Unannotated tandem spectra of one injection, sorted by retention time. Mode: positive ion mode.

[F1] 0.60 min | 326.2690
56.9600 22
58.9290 100
69.0660 5
71.0370 28
83.8680 4
85.0700 25
88.0481 26
89.0480 12
94.8570 5
97.0550 6
100.1081 6
101.0320 7
117.0381 21
121.1141 47
123.1171 6
135.1380 5
146.9130 4
156.1420 4
164.9531 27
166.9870 4
175.1670 6
183.0360 31
185.0370 5
194.8700 7
207.1730 6
208.1210 5
223.8890 4
227.2710 4
229.0470 5
235.1940 5
241.9080 5
245.1760 6
263.1830 4
281.0840 4
308.0860 5
313.9960 4

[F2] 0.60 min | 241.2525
42.9030 27
54.9400 44
57.0740 100
69.0310 77
70.9860 26
73.0270 20
79.0540 14
81.0540 15
83.0711 65
85.0950 45
93.0420 33
95.0400 33
97.1050 73
99.0850 32
101.0950 18
104.9950 57
109.1160 34
111.1440 20
114.0770 30
124.8790 20
135.0320 23
139.1410 19
149.1000 36
151.0440 19
153.0050 16
154.8931 24
159.0411 33
166.9510 15
177.0391 19
184.9560 16
194.9660 17
197.0300 25
205.0710 14
213.0591 41
222.9021 20
223.2760 24

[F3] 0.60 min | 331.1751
54.9770 7
72.9271 6
80.9390 4
91.0430 17
91.8690 4
98.9420 100
108.0700 32
109.0950 2
117.0850 8
133.1260 2
150.0601 5
158.8990 4
161.0900 5
166.1541 2
166.9511 4
175.1710 3
177.0571 9
194.9240 2
212.9750 2
215.0061 4
225.0681 4
227.1170 3
229.0670 15
231.2381 3
241.0441 4
243.2400 5
270.9380 11
303.1841 2
313.3321 7

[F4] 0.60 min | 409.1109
65.0830 3
68.9540 2
91.0130 7
94.9511 3
111.1410 2
123.0890 6
165.0590 5
181.1490 3
223.0211 3
229.0420 100
230.7490 3
231.0960 3
233.1410 3
234.8940 4
237.1000 3
238.7870 2
271.0100 91
273.0600 7
280.1561 3
291.0561 2
295.0760 4
299.9370 3
307.3770 2
316.9760 3
320.8071 2
321.2720 5
326.9931 3
338.2470 4
349.0150 7
351.0580 2
364.9181 2
366.9361 7
373.8510 3
381.1040 5
389.0280 3
391.2630 3

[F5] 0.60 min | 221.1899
56.9550 4
73.0080 100
74.9430 4
76.9441 3
81.0500 2
91.0080 100
92.9891 2
95.0161 11
105.0721 6
123.0260 2
133.0630 2
137.1060 5
142.9420 5
161.0740 6
178.9440 3
203.1880 2
207.0350 2

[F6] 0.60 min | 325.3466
56.9610 100
59.0640 18
69.0470 49
70.9911 41
80.9830 15
83.0530 42
85.0800 24
97.0540 27
100.9390 22
108.8530 21
110.9420 15
123.0360 22
125.1391 31
145.1810 14
148.9300 21
155.1950 19
161.0901 17
162.9550 18
175.0760 20
177.1761 21
179.1320 25
181.1850 17
185.1131 35
193.0251 21
194.7800 19
206.9250 36
229.2800 21
238.7721 14
245.9340 14
253.0590 13
254.8900 17
256.9951 28
261.1411 14
265.1230 44
296.9720 17
307.1960 53

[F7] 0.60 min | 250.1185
56.9860 77
58.9210 100
79.0700 17
81.0030 60
84.0280 13
88.0280 38
90.9290 18
96.0671 14
100.9510 54
105.0611 18
109.1320 14
116.8991 12
119.1071 51
120.9510 15
134.0831 17
141.0570 13
145.0660 15
158.0550 10
160.1031 10
161.0930 30
162.1210 57
164.8321 12
167.8680 14
191.9730 18
193.8040 23
194.1620 28
204.0651 54
206.0901 22
208.1500 32
221.8040 22
226.9410 20
229.0731 15
232.1851 71
233.2020 15
240.1121 16
245.9280 11

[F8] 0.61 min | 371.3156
72.9700 58
90.9921 100
93.0110 10
99.0711 9
101.0880 17
111.0861 46
112.0420 25
129.0680 41
130.0960 15
130.9550 13
147.0820 34
147.8331 14
149.0490 36
150.9611 34
169.0990 10
173.1210 9
191.2411 8
214.1031 14
233.2361 10
245.1811 14
249.2340 9
254.9890 9
270.9530 22
273.2111 10
285.0020 60
285.7570 9
286.0650 18
286.9741 92
298.9771 10
300.8590 23
302.9100 19
336.8970 9
354.9240 59
355.4080 37
356.9630 28
357.3790 31

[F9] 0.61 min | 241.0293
55.9341 9
56.9300 15
69.0630 24
69.9661 16
71.0290 19
83.0000 13
85.9690 42
90.9301 13
95.0080 13
97.0660 15
100.1170 11
104.9740 9
107.1110 9
109.1480 9
110.9480 9
114.0711 40
123.0931 18
126.1351 66
136.9291 11
151.0841 10
156.9680 14
157.9581 74
159.8360 34
161.0700 13
162.0480 9
164.1820 12
175.8890 57
177.8511 12
179.0510 10
183.8181 12
199.1511 13
200.2580 18
214.0350 26
215.9250 100
219.0000 20
224.0600 29

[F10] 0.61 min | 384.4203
56.9460 32
59.0480 100
70.9870 10
81.0780 9
83.0650 13
85.0151 15
94.8690 9
96.0861 7
97.0760 14
105.0931 5
117.0010 27
119.9120 7
122.9910 23
128.0001 13
135.9011 7
175.1460 21
183.9511 9
209.1571 16
211.0540 6
224.1860 7
227.2080 6
233.1400 8
252.1750 6
255.2550 7
260.0770 8
262.9410 10
303.1071 12
313.3531 7
315.3380 8
317.7370 9
322.0240 6
328.1831 10
334.6780 13
341.0720 6
365.6840 6
367.0770 9

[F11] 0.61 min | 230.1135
55.0220 7
57.0341 12
69.0521 21
70.0541 11
70.9121 11
83.0260 8
85.1151 10
88.0421 21
89.0471 13
95.1200 9
97.0441 7
98.9191 11
100.0670 93
101.0691 100
106.0001 8
107.0251 8
107.9551 20
109.0871 12
110.9330 7
114.0100 14
116.0111 9
130.0271 15
137.1040 15
142.0450 6
148.1010 17
152.0750 8
156.0060 7
174.0860 12
184.2231 12
186.1330 13
193.9070 13
202.1220 17
204.0220 6
211.7920 11
212.1270 12
213.1141 12

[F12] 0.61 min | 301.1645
55.0240 31
70.9450 17
80.9900 15
83.0001 15
85.0301 12
91.0571 12
98.9690 41
108.9750 14
111.0710 14
112.9940 27
125.1050 15
126.0400 20
146.8760 15
154.0201 12
165.0501 16
167.0490 15
169.1360 19
172.9570 20
183.0500 12
210.8620 31
213.0120 16
215.1080 33
216.1010 21
218.9521 29
222.9301 11
229.0630 15
240.9820 20
241.9960 100
245.3000 15
255.0810 36
257.1300 26
259.7080 15
260.0400 27
282.8540 18
283.1580 44
284.9060 13

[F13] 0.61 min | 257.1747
55.0390 20
56.9201 44
68.9200 16
71.0020 18
80.8930 11
83.0001 18
85.0520 15
88.0550 8
95.1000 12
96.9440 11
99.0631 15
104.9031 8
106.9741 13
107.9500 100
109.1230 17
111.1111 8
117.0121 12
120.9681 21
122.0350 29
122.9681 14
133.1440 9
135.0471 8
136.0150 45
137.1300 8
140.9851 13
142.1230 38
147.0700 8
149.1770 7
154.9360 12
156.8470 11
157.9530 7
170.9710 10
173.1570 11
187.1880 9
211.1081 16
239.2400 11

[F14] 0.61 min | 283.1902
54.9451 10
88.0851 41
142.0450 100

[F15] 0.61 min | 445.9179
72.9880 13
74.0890 5
91.0140 20
99.0301 100
149.0500 15
149.9070 3
166.9900 11
168.0300 6
208.8740 5
223.0571 3
224.0581 5
224.9070 6
226.0851 4
241.0390 3
268.9350 3
292.8191 2
300.0010 3
318.7951 4
324.9020 5
325.9750 6
334.8140 2
339.2881 2
340.9841 2
341.7860 5
342.2461 4
343.7540 2
358.0510 2
358.9210 17
359.2610 5
359.9210 36
360.2291 24
371.2601 3
429.8781 4

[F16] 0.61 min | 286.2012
55.0480 15
56.9960 91
70.8801 10
82.9730 22
85.0351 47
88.0381 21
90.0311 11
96.9910 16
98.9651 17
105.1331 9
111.1271 20
123.1111 15
124.9280 9
135.1110 9
138.9220 16
142.9770 17
144.8550 65
159.8591 17
161.0320 23
163.0171 49
164.9531 10
171.0131 14
173.0530 10
178.8140 16
216.9520 35
218.9650 100
226.1770 13
233.1610 27
240.1191 23
241.2421 16
244.7880 26
259.9120 10
262.8340 24
268.2400 23
269.7390 13
270.2080 25

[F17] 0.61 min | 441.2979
58.9130 5
99.0251 100
99.9890 31
117.1590 18
122.9920 6
144.9950 5
155.0931 4
174.7900 5
183.9490 5
196.2470 4
200.8161 5
202.0710 3
217.1921 9
222.0140 7
239.0390 7
242.2271 10
255.1741 9
257.9850 5
259.8870 11
275.9300 4
283.2830 4
286.0560 3
297.3210 4
300.9940 17
306.6740 5
310.0580 4
312.1631 3
330.9741 6
335.2510 8
338.7711 6
352.0861 5
353.1800 33
357.1180 4
364.3600 8
382.1121 4
432.9330 4

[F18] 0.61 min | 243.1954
54.9051 100
56.9850 37
67.0950 11
69.0011 10
70.9600 19
81.0990 28
95.0210 24
99.1310 8
105.0860 25
106.9630 11
108.8991 13
113.0750 85
116.8390 8
121.0020 8
123.1510 15
133.0971 21
141.0900 14
142.1461 11
144.9771 32
148.9841 26
155.0320 15
157.0300 10
158.9950 21
160.0110 9
161.1460 13
168.8790 10
172.8871 30
183.1370 14
187.0500 27
197.1290 16
201.8770 13
202.2080 17
215.0491 29
217.2341 14
225.0810 11
241.1050 8

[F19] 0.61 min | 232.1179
56.9490 17
80.9930 17
83.0270 13
86.0011 14
94.9230 7
99.0900 41
100.0151 17
104.9130 33
110.8690 7
113.1421 12
119.0120 8
122.9981 22
124.0561 14
129.0410 11
132.1440 10
133.0490 7
134.0491 7
145.0740 8
147.9660 16
150.1601 19
150.9290 8
172.0391 8
173.9940 12
176.1100 13
178.0690 7
185.8320 19
189.0861 7
195.8600 7
197.2181 18
202.1170 11
204.0530 100
206.2000 23
213.7560 8
214.1091 17
215.0021 23
221.7810 11

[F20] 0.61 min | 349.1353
56.9471 29
58.9950 6
64.9640 6
81.0140 7
85.0920 11
110.9040 4
118.9700 8
123.0390 7
124.9870 4
135.1150 12
140.9790 3
147.1051 100
148.1430 5
149.0331 31
154.9581 3
177.0201 5
200.9681 7
213.2611 13
215.2101 4
219.1560 7
223.0520 4
228.0970 3
228.9040 40
229.2570 8
235.2040 3
245.1600 4
249.1601 7
257.2760 3
271.1170 4
272.1981 4
279.0800 4
288.8040 6
289.1990 7
307.3370 5
316.2150 4
331.2720 17

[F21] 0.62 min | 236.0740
42.9570 5
56.0350 7
56.9690 27
58.0591 10
59.0171 4
76.9510 10
95.0530 42
102.0530 2
104.0740 8
105.1140 13
131.0251 2
133.0750 3
134.9660 4
140.8521 55
159.0881 5
179.0121 9
180.0961 27
190.0920 5
200.2541 2
218.1160 5
218.9711 100

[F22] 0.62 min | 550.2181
72.9770 24
149.0220 28
149.9781 15
166.9430 27
167.8971 18
169.0790 27
221.1431 70
222.1020 54
223.1060 65
224.1050 22
225.0311 74
226.0951 65
226.9780 68
227.8300 13
239.0600 81
240.0740 100
241.1350 74
241.8360 26
242.1870 30
295.0421 13
295.9431 16
296.3040 20
297.0320 44
298.0440 41
299.2090 30
300.0570 22
300.9441 40
302.0681 31
335.8761 13
356.0360 34
356.8641 13
370.1570 25
371.1400 46
372.0500 48
447.9051 13
535.0700 13

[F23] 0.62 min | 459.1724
73.0080 34
91.1190 34
91.9660 12
149.0060 69
149.9450 47
163.9261 8
167.0200 92
168.1600 48
219.2690 8
221.0450 51
222.1530 67
223.0421 11
225.0880 93
225.9950 100
227.1500 19
228.0270 18
230.0280 9
239.0801 45
240.1100 72
269.0491 11
280.7090 8
281.1590 12
282.0051 21
284.7700 15
295.1421 10
296.0740 49
298.0770 8
299.0190 62
300.0180 65
314.1100 11
345.1400 9
356.2240 12
370.1400 37
391.8481 10
415.0670 9
442.8871 8

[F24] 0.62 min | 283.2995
54.9240 10
88.0780 36
141.9951 100

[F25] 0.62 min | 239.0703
55.0070 9
56.9711 36
58.9770 8
60.9540 4
64.9570 4
67.0000 7
69.0030 10
70.9140 5
73.0070 32
80.9680 11
83.0311 9
88.9931 39
91.0710 76
95.0750 22
104.9900 35
107.0620 6
111.1151 7
119.0180 12
121.0560 7
122.9620 22
127.0480 5
133.0930 9
136.9990 6
138.9950 4
147.1471 4
149.0071 5
150.9500 6
161.1630 6
163.0700 20
165.0390 11
175.1821 6
178.9010 7
203.1871 8
210.8020 5
221.1280 100
222.0251 6

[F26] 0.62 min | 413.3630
56.9610 39
71.0130 97
80.8931 28
85.0611 63
86.8841 35
101.0500 57
110.9900 47
114.9620 41
128.0571 49
128.8850 64
153.0421 36
156.9971 39
158.9710 28
181.0560 31
183.1240 33
188.9300 48
198.9160 31
203.0900 24
210.1461 47
210.9511 39
213.1701 100
226.8610 29
228.9161 44
238.1380 33
249.1260 23
269.0421 55
272.1760 31
280.7510 35
284.2680 35
290.0181 32
300.9660 88
301.3620 34
312.7990 60
358.8660 36
368.9780 30
385.6951 27

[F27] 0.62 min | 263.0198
54.9630 50
56.9661 100
59.0401 48
69.0930 27
71.0051 28
81.0060 52
85.0610 36
90.9920 27
94.9920 82
97.1111 52
98.8980 28
107.0280 50
109.0431 28
110.9221 23
113.0350 22
116.8440 19
121.0600 29
123.1090 80
135.0450 47
144.9010 19
149.1420 26
151.0900 45
152.9761 20
161.1101 39
161.9671 35
163.0230 92
165.1071 20
173.0731 35
185.1781 24
186.2381 18
189.1460 44
204.1630 31
217.0530 86
219.0530 38
227.1400 22
245.0760 75

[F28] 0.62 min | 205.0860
41.0320 17
44.9900 60
54.9401 43
57.0291 55
58.9530 41
66.9770 23
69.0281 41
72.9730 100
79.0520 18
80.9951 43
89.1050 21
91.0690 29
93.0380 26
95.0201 70
97.0520 17
105.0900 33
107.0881 51
109.1200 53
110.9930 20
119.1191 57
121.0730 48
123.0790 96
125.0580 27
133.0450 75
137.0260 59
144.8741 20
147.1020 49
149.0691 58
150.9311 50
161.0170 43
163.0430 35
164.8790 25
171.0681 29
179.0270 39
189.1120 70
196.8660 18

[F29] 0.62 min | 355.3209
56.9901 4
58.9511 3
66.9470 5
73.0180 71
75.0300 4
84.9660 5
87.0171 3
88.0651 3
91.0480 60
112.9900 3
123.0300 3
134.9890 3
139.9780 2
147.0351 3
155.0231 3
269.0470 22
285.0341 100
285.9600 2
303.1630 3
319.1641 4
337.0531 3

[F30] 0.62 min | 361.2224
56.9600 14
66.9760 12
85.0030 12
96.9860 15
98.9820 22
111.0701 19
114.9280 11
123.1051 17
129.0010 100
139.1220 20
142.1231 16
143.0830 16
147.0461 33
150.9400 16
153.0871 13
163.1350 86
164.0000 25
175.0900 24
184.0170 12
184.9131 59
186.9441 32
189.1501 25
205.1651 12
219.0830 12
231.8660 19
233.1880 16
267.8930 14
270.8830 17
271.2240 14
280.1660 11
305.0821 11
315.8700 12
317.2760 13
333.9310 14
343.1141 67
346.3220 12

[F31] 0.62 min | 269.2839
54.9280 78
56.9470 51
69.0860 15
71.0330 23
80.9230 6
82.0211 16
84.8731 5
85.9230 7
88.0910 6
95.1191 13
95.8840 4
97.0320 5
98.8540 4
100.0141 100
103.0020 16
109.1201 8
111.0470 5
111.9970 5
112.9100 4
113.9690 4
120.0821 4
120.9040 10
124.0850 6
125.0120 5
135.0421 15
139.1360 4
149.0951 7
158.1380 47
160.9640 4
167.8460 4
196.0010 4
211.1690 3
234.8700 4
242.1250 8
251.9980 14
253.1790 16

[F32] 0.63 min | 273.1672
54.9790 11
57.0431 42
71.0341 29
81.0320 41
82.9510 15
85.0341 16
94.9880 37
100.9781 20
105.1120 19
107.0690 24
109.0230 38
111.0920 21
121.0630 25
123.1530 29
135.0450 22
136.9451 25
141.1551 11
146.9870 11
149.0220 27
154.0840 10
159.0380 12
161.1511 25
163.0271 26
171.0520 14
172.9590 16
174.9481 16
177.1521 27
186.9901 14
197.0161 27
201.1890 12
201.8991 21
205.0230 15
219.1710 15
228.8770 10
257.0511 100
258.2861 15

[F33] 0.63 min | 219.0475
73.0240 83
74.0270 48
74.9591 3
87.0071 9
88.0231 3
90.9790 100
91.9790 52
94.9960 7
95.9810 9
105.0451 3
106.8661 2
121.0310 6
122.1370 3
123.0101 2
124.0181 4
131.9071 2
133.9861 2
148.0220 3
149.9971 3
162.1220 6
165.9610 4
176.2080 3
180.0371 2
186.2200 3
201.9930 3
203.9840 53
206.9230 3

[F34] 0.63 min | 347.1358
64.9381 5
80.0560 4
89.1250 4
97.1030 5
99.8780 4
108.0470 12
108.9251 5
120.1460 3
123.1510 4
127.1360 3
129.1660 2
142.1240 3
145.1730 4
155.0051 3
179.1050 7
185.0010 3
216.2590 3
216.9630 5
219.0420 3
224.0440 10
229.0071 4
238.9920 3
264.8970 3
267.2260 4
272.9231 12
278.9221 4
287.2220 11
289.3380 3
291.2260 3
300.9850 5
302.7890 6
312.1410 3
317.9400 3
329.0780 6
336.7590 4
347.1320 100

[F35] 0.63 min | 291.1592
56.9271 100
58.9500 56
64.9780 11
80.9430 10
82.9931 17
84.9991 15
91.1070 15
95.0401 18
97.1211 16
101.1400 11
110.9460 8
119.0081 9
121.1360 66
122.8960 11
125.0900 9
133.1750 11
137.1000 19
147.0420 10
148.9300 12
161.1190 19
174.9291 17
179.1170 26
189.0501 21
193.1000 11
197.0490 29
203.0851 19
215.2061 11
216.9370 8
222.9650 12
227.1841 22
231.2590 25
232.8880 16
245.1680 21
246.9420 10
263.0400 16
273.1220 28

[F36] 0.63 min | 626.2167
73.0400 9
90.9710 10
149.0200 36
151.0121 8
167.0361 21
168.9720 8
221.0910 58
222.0311 19
223.0570 40
224.9450 100
225.8480 14
226.1781 11
227.0030 53
228.8851 7
238.7740 17
239.1201 86
240.1070 43
241.0600 48
280.8530 8
294.9970 53
295.8150 6
296.1831 16
297.1241 38
299.0430 41
300.0510 13
300.8690 13
301.1890 16
312.9610 7
313.2800 12
314.9520 6
315.3060 6
355.9080 6
360.9560 7
369.0800 13
370.1301 12
371.0870 24

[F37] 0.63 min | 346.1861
54.8930 42
56.9551 14
80.9350 14
84.9220 12
87.0890 20
99.0261 100
102.0730 17
133.8961 13
146.0730 13
169.0420 12
180.9300 10
185.2070 11
194.1250 12
199.0860 20
205.1931 13
206.0760 11
209.1240 12
213.1441 42
222.0380 39
222.9270 35
231.8281 11
233.1261 11
235.0861 11
241.0800 26
252.8750 16
258.0660 11
262.8540 11
265.0791 21
275.0880 26
293.1951 13
300.0820 21
301.2410 13
311.0871 10
318.1410 29
320.8221 11
328.9110 17

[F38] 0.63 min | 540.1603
118.9290 9
148.9981 15
149.9741 9
152.9300 9
223.0461 22
227.1560 9
241.9010 10
275.1830 9
276.8311 10
282.1470 13
283.1971 17
284.2540 11
284.7180 11
298.9351 26
299.3080 9
299.9980 22
300.9720 100
303.1201 21
310.7430 15
313.7701 11
317.0010 14
349.1031 20
359.7010 10
360.7080 10
363.1951 33
372.1711 15
381.3221 16
394.9330 9
417.0991 22
417.8870 12
419.0500 46
423.0310 11
478.8130 9
481.2381 13
523.0471 10
531.3010 11

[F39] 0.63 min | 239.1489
44.9070 29
56.9400 23
58.9340 14
69.0010 19
72.9741 53
74.0461 16
84.0120 9
88.0500 8
89.0031 22
90.9711 46
103.0660 30
105.0780 17
106.0890 25
106.9861 10
109.8981 32
119.0871 22
122.9610 11
124.0730 10
133.0370 12
137.1040 17
153.1361 17
155.8820 16
158.0300 37
161.9591 9
162.8140 9
164.0080 17
165.9811 13
183.1601 9
193.8400 12
197.8590 7
200.1700 9
204.1860 15
211.1461 14
212.1121 45
221.9291 100
222.2410 26

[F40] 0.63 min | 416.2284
57.0691 38
71.0010 65
72.9810 51
73.9620 18
91.1040 48
92.1050 10
99.0340 37
100.8820 19
110.9911 31
115.0660 17
119.0570 100
120.1450 69
127.1370 8
129.1090 97
146.8410 14
210.0340 10
215.1810 12
216.0490 35
234.2970 10
269.7210 9
272.7320 10
274.9210 10
280.2380 14
283.0450 8
311.0740 14
315.2580 15
328.9571 11
341.2440 17
344.8380 44
345.2030 32
345.7510 88
346.1601 71
366.8030 9
398.2350 19
399.2801 11
406.9390 9

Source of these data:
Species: Homo sapiens
Mass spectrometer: Orbitrap Eclipse
Study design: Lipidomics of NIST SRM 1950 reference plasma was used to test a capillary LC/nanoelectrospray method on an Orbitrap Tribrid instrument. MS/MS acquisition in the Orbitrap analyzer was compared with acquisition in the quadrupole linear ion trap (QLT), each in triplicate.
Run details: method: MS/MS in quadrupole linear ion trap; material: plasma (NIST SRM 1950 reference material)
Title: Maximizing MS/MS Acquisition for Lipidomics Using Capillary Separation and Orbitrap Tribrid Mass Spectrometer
